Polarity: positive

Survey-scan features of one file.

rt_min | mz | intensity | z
7.57 | 703.450 | 1.1e4 | 1
7.57 | 757.377 | 9.4e3 | 1
7.57 | 777.378 | 7.3e3 | 1
7.57 | 787.411 | 4.5e3 | 1
7.57 | 490.216 | 4.1e3 | -
7.58 | 510.450 | 3.0e4 | 1
7.58 | 508.303 | 9.1e3 | -
7.58 | 141.067 | 8.2e3 | -
7.58 | 563.262 | 7.5e3 | -
7.58 | 259.170 | 3.5e4 | -
7.58 | 118.065 | 3.4e4 | -
7.58 | 717.681 | 2.3e4 | -
7.58 | 669.417 | 2.1e4 | -
7.58 | 577.519 | 1.3e4 | 1
7.58 | 171.115 | 1.3e4 | -
7.58 | 614.450 | 1.1e4 | 1
7.58 | 346.274 | 1.0e4 | -
7.58 | 135.116 | 9.8e3 | -
7.58 | 594.485 | 9.6e3 | 1
7.58 | 365.159 | 9.4e3 | -
7.58 | 129.068 | 8.5e3 | -
7.58 | 147.117 | 8.3e3 | -
7.58 | 755.366 | 7.4e3 | -
7.58 | 157.102 | 5.7e3 | -
7.58 | 739.402 | 5.6e3 | -
7.58 | 437.301 | 5.5e3 | -
7.58 | 181.122 | 4.8e3 | -
7.58 | 400.168 | 3.9e3 | -
7.59 | 207.137 | 3.3e4 | 1
7.59 | 733.380 | 2.7e4 | 1
7.59 | 603.534 | 2.2e4 | 1
7.59 | 245.227 | 2.1e4 | -
7.59 | 217.158 | 1.9e4 | -
7.59 | 128.061 | 1.9e4 | -
7.59 | 203.180 | 1.9e4 | 1
7.59 | 605.550 | 1.8e4 | 1
7.59 | 115.053 | 1.7e4 | -
7.59 | 627.534 | 1.6e4 | 1
7.59 | 131.085 | 1.5e4 | -
7.59 | 185.131 | 1.5e4 | -
7.59 | 177.164 | 1.1e4 | -
7.59 | 199.147 | 1.1e4 | -
7.59 | 161.133 | 9.9e3 | -
7.59 | 145.100 | 9.8e3 | -
7.59 | 175.147 | 9.6e3 | -
7.59 | 121.100 | 9.6e3 | -
7.59 | 191.180 | 9.4e3 | -
7.59 | 193.121 | 9.0e3 | -
7.59 | 105.069 | 9.0e3 | -
7.59 | 616.465 | 8.9e3 | 1
7.59 | 263.198 | 7.2e3 | -
7.59 | 213.163 | 7.1e3 | -
7.59 | 173.132 | 7.0e3 | -
7.59 | 117.069 | 7.0e3 | -
7.59 | 133.100 | 7.0e3 | -
7.59 | 599.503 | 6.8e3 | -
7.59 | 243.210 | 6.8e3 | -
7.59 | 119.084 | 6.7e3 | -
7.59 | 629.547 | 6.3e3 | 1
7.59 | 700.522 | 6.2e3 | 1
7.59 | 358.164 | 6.1e3 | -
7.59 | 137.131 | 5.9e3 | -
7.59 | 378.295 | 5.8e3 | -
7.59 | 143.085 | 5.6e3 | -
7.59 | 506.495 | 5.5e3 | -
7.59 | 231.176 | 5.5e3 | -
7.59 | 702.538 | 5.5e3 | -
7.59 | 307.666 | 5.3e3 | -
7.59 | 227.180 | 5.2e3 | -
7.59 | 168.079 | 4.7e3 | -
7.59 | 486.358 | 4.7e3 | -
7.59 | 425.215 | 4.4e3 | -
7.59 | 653.438 | 4.3e3 | -
7.59 | 337.101 | 4.0e3 | -
7.59 | 782.851 | 3.5e4 | -
7.59 | 359.165 | 2.6e4 | -
7.59 | 794.580 | 2.4e4 | 1
7.59 | 687.389 | 2.0e4 | 1
7.59 | 383.312 | 2.0e4 | 1
7.59 | 245.224 | 2.0e4 | -
7.59 | 249.185 | 1.2e4 | -
7.59 | 592.469 | 1.2e4 | 1
7.59 | 675.432 | 1.2e4 | 1
7.59 | 209.152 | 1.1e4 | -
7.59 | 609.486 | 1.0e4 | -
7.59 | 189.125 | 9.2e3 | -
7.59 | 411.181 | 8.5e3 | 1
7.59 | 91.054 | 8.5e3 | -
7.59 | 343.787 | 8.4e3 | -
7.59 | 417.200 | 8.3e3 | -
7.59 | 633.521 | 8.3e3 | 1
7.59 | 163.147 | 7.6e3 | -
7.59 | 770.590 | 7.5e3 | -
7.59 | 151.148 | 7.3e3 | -
7.59 | 149.095 | 7.0e3 | -
7.59 | 167.105 | 6.8e3 | -
7.59 | 575.500 | 6.8e3 | -
7.59 | 187.147 | 6.7e3 | -
7.59 | 546.355 | 6.4e3 | -
7.59 | 601.518 | 6.3e3 | -
